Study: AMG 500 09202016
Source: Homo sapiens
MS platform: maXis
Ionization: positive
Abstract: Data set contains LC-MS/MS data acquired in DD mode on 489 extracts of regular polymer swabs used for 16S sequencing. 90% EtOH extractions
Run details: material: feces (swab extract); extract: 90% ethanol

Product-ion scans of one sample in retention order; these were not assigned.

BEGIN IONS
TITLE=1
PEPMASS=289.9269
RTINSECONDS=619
226.8939 100
282.8803 49
266.9146 30
179.8864 30
283.8822 29
180.8850 17
208.8808 17
214.8886 17
219.8998 17
160.9939 15
END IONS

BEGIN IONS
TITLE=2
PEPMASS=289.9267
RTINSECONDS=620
226.8925 100
282.8847 96
180.8878 45
215.9024 36
254.8886 34
208.8833 32
266.9099 30
84.9594 27
267.8947 27
238.8958 26
END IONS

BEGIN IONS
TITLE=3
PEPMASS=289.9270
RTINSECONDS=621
226.8926 100
254.8888 29
283.9200 28
208.8825 26
198.9006 24
282.8885 22
190.8707 21
180.8898 20
227.8981 15
215.8997 15
END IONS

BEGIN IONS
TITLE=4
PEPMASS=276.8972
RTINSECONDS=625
253.8795 100
215.9006 61
213.9220 52
197.8906 37
198.8981 34
231.8993 31
213.8903 30
204.9472 30
169.9299 28
168.9239 27
END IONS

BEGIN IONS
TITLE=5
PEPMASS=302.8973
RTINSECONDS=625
253.8793 100
226.8921 99
251.8854 49
276.8971 45
254.8929 33
190.8736 30
180.8869 29
280.8700 25
274.9046 24
279.8820 23
END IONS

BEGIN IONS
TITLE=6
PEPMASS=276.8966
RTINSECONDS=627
253.8818 100
213.9219 83
276.8983 55
172.8612 27
213.8864 25
215.8969 24
231.9315 23
163.8868 22
211.9316 21
229.9402 21
END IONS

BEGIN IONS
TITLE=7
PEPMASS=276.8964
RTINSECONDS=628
253.8797 100
169.9303 37
168.9250 35
231.9302 35
203.9402 24
214.8911 20
219.9305 20
163.8860 17
215.8989 16
252.9534 16
END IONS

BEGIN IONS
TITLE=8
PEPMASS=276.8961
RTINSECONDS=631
253.8780 100
231.9370 55
215.9011 45
213.9218 40
185.9299 38
169.9327 37
276.8930 35
195.8798 34
213.8843 21
203.9384 21
END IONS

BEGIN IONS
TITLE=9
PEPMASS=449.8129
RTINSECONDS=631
336.8038 100
426.7940 80
226.8932 30
354.8072 26
381.7982 26
334.8107 18
444.8015 17
318.7912 16
308.8036 16
416.7961 13
END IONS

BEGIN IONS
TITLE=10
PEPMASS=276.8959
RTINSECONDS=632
253.8805 100
201.9213 56
169.9335 48
213.9233 43
215.9043 41
186.9351 24
198.9024 23
231.9268 20
276.8944 19
168.9242 16
END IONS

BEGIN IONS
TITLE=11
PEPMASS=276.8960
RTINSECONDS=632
253.8756 100
213.9220 95
231.9326 64
276.8926 36
215.9075 22
168.9234 21
201.9193 21
213.8880 19
226.8909 17
254.9493 17
END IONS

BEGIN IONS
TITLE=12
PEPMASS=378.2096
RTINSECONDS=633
355.1958 100
335.1670 34
337.1829 34
353.1751 28
336.1687 21
356.1983 19
269.0801 19
320.0197 14
332.8290 13
156.9961 12
END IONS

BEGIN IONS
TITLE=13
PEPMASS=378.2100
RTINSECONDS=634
355.1894 100
356.1971 37
334.1531 32
256.0676 29
323.8603 28
335.1653 28
353.1873 27
333.1648 26
227.1929 25
226.8915 24
END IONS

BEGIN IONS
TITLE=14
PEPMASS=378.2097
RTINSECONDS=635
355.1949 100
356.1931 23
337.1873 18
227.2040 15
335.1617 14
336.1752 14
188.8762 12
331.1411 9
333.1743 9
293.0787 9
END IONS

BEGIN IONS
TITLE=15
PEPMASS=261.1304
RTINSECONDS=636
261.1333 100
215.9003 23
255.9242 19
222.0154 18
90.9452 15
245.8948 15
113.8688 15
172.0260 15
254.9560 14
113.9066 12
END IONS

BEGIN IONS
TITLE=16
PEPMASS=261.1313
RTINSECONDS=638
261.1306 100
236.8777 18
125.9817 15
245.0483 13
253.8828 12
150.9229 12
247.9605 12
165.9751 11
206.9552 11
208.8849 11
END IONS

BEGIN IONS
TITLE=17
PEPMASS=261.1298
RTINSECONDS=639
261.1260 100
155.9743 17
254.8813 17
214.9420 16
146.9752 15
254.8509 14
164.9142 12
191.9347 11
212.8978 11
258.9703 10
END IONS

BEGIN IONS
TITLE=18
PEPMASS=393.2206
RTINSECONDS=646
347.1863 100
329.1747 58
149.0214 31
365.1971 31
348.1910 26
325.1497 20
151.0155 18
330.1714 17
141.0004 16
345.1919 14
END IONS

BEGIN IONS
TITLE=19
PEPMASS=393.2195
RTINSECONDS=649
347.1890 100
329.1774 38
149.0182 23
365.2001 14
306.8348 10
313.0484 10
348.1784 9
155.9847 9
354.9049 9
322.9489 9
END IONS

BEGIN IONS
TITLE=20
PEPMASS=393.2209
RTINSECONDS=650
347.1887 100
329.1820 56
149.0232 45
365.1964 33
327.1691 21
370.2044 19
327.1974 19
336.1768 19
150.9830 17
314.3306 16
END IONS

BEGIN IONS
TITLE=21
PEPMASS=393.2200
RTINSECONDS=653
347.1891 100
329.1783 36
365.2002 34
336.1764 18
325.1338 17
149.0220 16
162.9719 16
329.6734 15
241.0779 14
311.1664 14
END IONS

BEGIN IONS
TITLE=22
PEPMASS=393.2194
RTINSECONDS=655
347.1874 100
325.1433 31
327.1657 29
149.0209 25
328.1906 22
330.1824 18
365.2004 16
332.8174 15
192.0458 14
166.9780 13
END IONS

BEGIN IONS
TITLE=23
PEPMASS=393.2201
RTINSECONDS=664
347.1888 100
365.1978 36
149.0215 24
130.9781 21
177.0387 17
245.0845 15
354.8322 14
227.1987 13
345.3217 13
199.0389 13
END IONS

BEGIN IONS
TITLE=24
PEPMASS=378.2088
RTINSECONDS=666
355.1943 100
335.1655 72
337.1771 31
354.1780 19
167.9096 19
161.9683 18
226.9027 18
355.8340 18
283.8542 17
353.1912 16
END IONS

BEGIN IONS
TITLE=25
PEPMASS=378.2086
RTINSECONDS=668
355.1918 100
356.2017 24
353.1751 18
335.1689 18
337.1874 17
327.8521 11
334.1626 11
343.8598 11
283.1241 11
238.9616 10
END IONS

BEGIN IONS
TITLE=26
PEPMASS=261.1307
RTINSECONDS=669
261.1310 100
259.1232 21
186.9374 19
200.1215 16
222.9209 14
238.9172 14
201.0539 12
158.9946 11
236.9422 11
238.9671 10
END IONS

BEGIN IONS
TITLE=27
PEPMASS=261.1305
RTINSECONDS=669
261.1321 100
238.9516 10
84.9374 9
234.0063 8
231.8877 8
144.9905 7
159.9635 7
162.1007 7
191.9451 7
203.9205 6
END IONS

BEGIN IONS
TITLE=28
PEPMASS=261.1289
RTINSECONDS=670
261.1318 100
141.9819 14
120.0298 12
151.9888 11
237.9433 11
100.9636 11
159.0767 10
156.8972 8
234.0811 8
253.8794 8
END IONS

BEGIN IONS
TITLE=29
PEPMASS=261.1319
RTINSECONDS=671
261.1287 100
171.9758 14
232.9245 13
166.9840 13
196.9247 12
215.9282 11
205.9861 10
237.8879 10
204.9465 9
255.9166 9
END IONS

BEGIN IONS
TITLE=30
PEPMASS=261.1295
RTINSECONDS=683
261.1291 100
178.9496 13
223.9549 11
160.0573 11
219.0603 8
191.9812 7
215.0724 7
213.9954 7
END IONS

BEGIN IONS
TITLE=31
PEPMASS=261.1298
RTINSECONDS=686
261.1292 100
210.9997 11
199.1685 11
236.8896 10
223.0761 8
237.9414 6
241.0099 6
163.1008 5
231.2538 5
236.9817 5
END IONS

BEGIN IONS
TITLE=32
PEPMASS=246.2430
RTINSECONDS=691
246.2432 100
132.9740 12
106.0854 10
202.2204 9
203.8940 7
124.0896 6
211.0091 5
125.8347 5
217.9993 4
END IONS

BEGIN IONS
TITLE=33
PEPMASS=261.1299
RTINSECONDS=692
261.1330 100
185.0616 19
113.0562 18
211.0134 17
229.8832 8
152.9297 8
190.8773 5
END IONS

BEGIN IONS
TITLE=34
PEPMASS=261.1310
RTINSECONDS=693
261.1309 100
214.0913 8
161.1348 8
258.2573 3
END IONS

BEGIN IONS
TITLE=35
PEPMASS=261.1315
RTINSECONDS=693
261.1322 100
259.1167 16
131.0732 12
125.0955 10
236.8785 10
149.0717 8
222.0672 8
249.9068 4
138.9044 3
END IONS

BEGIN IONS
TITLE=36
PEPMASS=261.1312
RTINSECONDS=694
261.1350 100
249.8971 15
123.1113 10
238.8844 8
211.8917 8
233.9014 7
END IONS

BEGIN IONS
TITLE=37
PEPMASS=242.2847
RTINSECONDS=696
242.2851 100
85.1008 16
204.8818 7
201.1762 7
218.9668 6
224.0707 5
144.0226 5
187.1504 5
200.1198 4
END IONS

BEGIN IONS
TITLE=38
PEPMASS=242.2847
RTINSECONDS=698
242.2860 100
224.1353 11
113.0604 8
85.1022 7
99.0455 7
232.8982 7
176.9549 6
END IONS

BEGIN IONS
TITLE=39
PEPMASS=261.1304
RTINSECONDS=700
261.1314 100
259.1238 12
84.0420 9
95.0838 8
91.0635 8
186.1301 7
189.0826 7
231.9099 7
254.8907 6
234.9044 5
END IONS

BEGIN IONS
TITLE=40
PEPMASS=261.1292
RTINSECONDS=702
261.1288 100
155.0538 6
259.1783 6
111.9468 6
133.0449 5
243.2119 5
232.0884 5
249.9117 5
254.9011 4
END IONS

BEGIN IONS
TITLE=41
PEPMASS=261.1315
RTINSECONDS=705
261.1290 100
259.1167 12
203.8881 11
232.2457 11
236.8822 10
191.8768 8
132.9559 7
226.8877 7
168.0136 6
189.1305 6
END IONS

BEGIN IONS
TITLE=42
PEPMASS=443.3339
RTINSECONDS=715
443.3362 100
441.2832 12
229.2024 6
262.1740 5
392.7323 5
333.1958 5
166.0988 5
400.3963 5
137.1268 4
427.2376 4
END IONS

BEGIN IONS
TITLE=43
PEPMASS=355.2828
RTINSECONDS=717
113.9594 100
353.1855 74
339.1643 73
93.0667 58
123.1182 58
224.1722 58
333.9205 56
77.0082 55
331.7914 55
88.0731 53
END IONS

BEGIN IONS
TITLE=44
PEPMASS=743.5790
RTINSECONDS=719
743.5817 100
740.7158 6
184.0731 6
95.0846 5
311.2981 5
603.5381 4
233.1739 4
283.2708 4
613.4148 3
185.1135 3
END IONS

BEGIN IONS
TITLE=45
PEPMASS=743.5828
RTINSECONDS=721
743.5801 100
227.2017 7
133.0876 5
603.5527 5
291.2301 5
125.0027 4
261.0643 4
324.2604 4
465.3659 4
165.0936 4
END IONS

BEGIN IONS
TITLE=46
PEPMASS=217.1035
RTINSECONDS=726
217.1030 100
79.0541 12
188.1157 6
END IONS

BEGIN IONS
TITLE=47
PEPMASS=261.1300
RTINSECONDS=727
261.1288 100
236.8841 11
190.8789 10
203.8820 9
END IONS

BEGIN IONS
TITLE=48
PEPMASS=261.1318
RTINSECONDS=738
261.1298 100
104.8633 12
231.8978 9
113.9628 7
236.8784 7
253.8791 6
229.1443 4
END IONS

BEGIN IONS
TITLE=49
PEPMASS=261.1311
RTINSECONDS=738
261.1331 100
82.0671 12
259.1150 10
146.1076 8
190.8637 8
93.0442 7
226.8935 5
END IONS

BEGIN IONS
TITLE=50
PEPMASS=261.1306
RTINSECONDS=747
261.1293 100
237.9498 14
237.0803 13
250.9004 13
180.1106 12
210.9001 12
241.8539 12
161.9296 11
228.8976 11
258.8996 11
END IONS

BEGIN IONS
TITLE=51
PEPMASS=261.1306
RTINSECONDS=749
261.1317 100
85.0616 11
236.8686 10
246.9035 10
251.2062 9
193.9131 8
232.9061 8
250.8783 7
204.8377 7
229.1431 6
END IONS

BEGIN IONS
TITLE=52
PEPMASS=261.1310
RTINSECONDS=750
261.1304 100
218.0175 21
243.2508 17
230.8599 10
247.8930 8
END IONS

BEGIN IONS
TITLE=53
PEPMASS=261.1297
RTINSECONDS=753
261.1284 100
218.8615 12
191.0169 10
208.8856 10
230.1491 9
173.9896 7
END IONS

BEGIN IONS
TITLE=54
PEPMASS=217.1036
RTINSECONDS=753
217.1038 100
173.0856 11
206.0801 10
201.0189 7
200.8758 6
199.0314 6
170.9102 6
208.9160 5
148.1144 5
END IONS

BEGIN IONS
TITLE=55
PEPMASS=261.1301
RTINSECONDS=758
261.1304 100
223.9033 11
248.0224 9
237.9933 9
139.9890 8
189.8855 8
186.1291 8
214.9349 8
241.8734 7
155.9753 7
END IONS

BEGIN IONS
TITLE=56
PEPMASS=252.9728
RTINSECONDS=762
247.9684 100
115.9620 63
133.9740 52
76.9323 17
237.2769 14
229.9537 13
241.9260 13
92.9479 11
135.9704 11
217.0655 11
END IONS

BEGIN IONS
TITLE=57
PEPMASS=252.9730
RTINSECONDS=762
115.9628 100
247.9685 88
229.9579 64
133.9753 43
117.9603 22
102.0958 20
85.0630 17
135.9657 17
139.9853 17
97.1087 16
END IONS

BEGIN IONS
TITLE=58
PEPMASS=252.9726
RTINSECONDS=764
247.9691 100
115.9625 99
133.9720 86
135.9711 31
218.1549 18
85.1044 17
229.9534 17
228.8993 16
117.9604 15
213.0418 15
END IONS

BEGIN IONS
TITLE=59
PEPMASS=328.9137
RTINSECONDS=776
282.8811 100
226.8904 65
208.8837 24
280.8880 23
89.0608 20
190.8752 18
264.8709 17
254.8838 17
212.0491 16
283.9108 16
END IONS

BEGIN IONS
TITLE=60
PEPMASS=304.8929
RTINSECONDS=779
253.8790 100
226.8950 52
198.8954 36
215.9007 36
251.8817 34
281.8775 33
276.8972 31
282.8823 30
196.9031 29
303.1385 28
END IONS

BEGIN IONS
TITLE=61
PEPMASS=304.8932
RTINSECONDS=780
253.8773 100
127.8846 25
281.8844 20
282.8948 19
213.9052 19
255.8919 18
245.8789 17
141.9568 14
253.8477 14
235.9697 14
END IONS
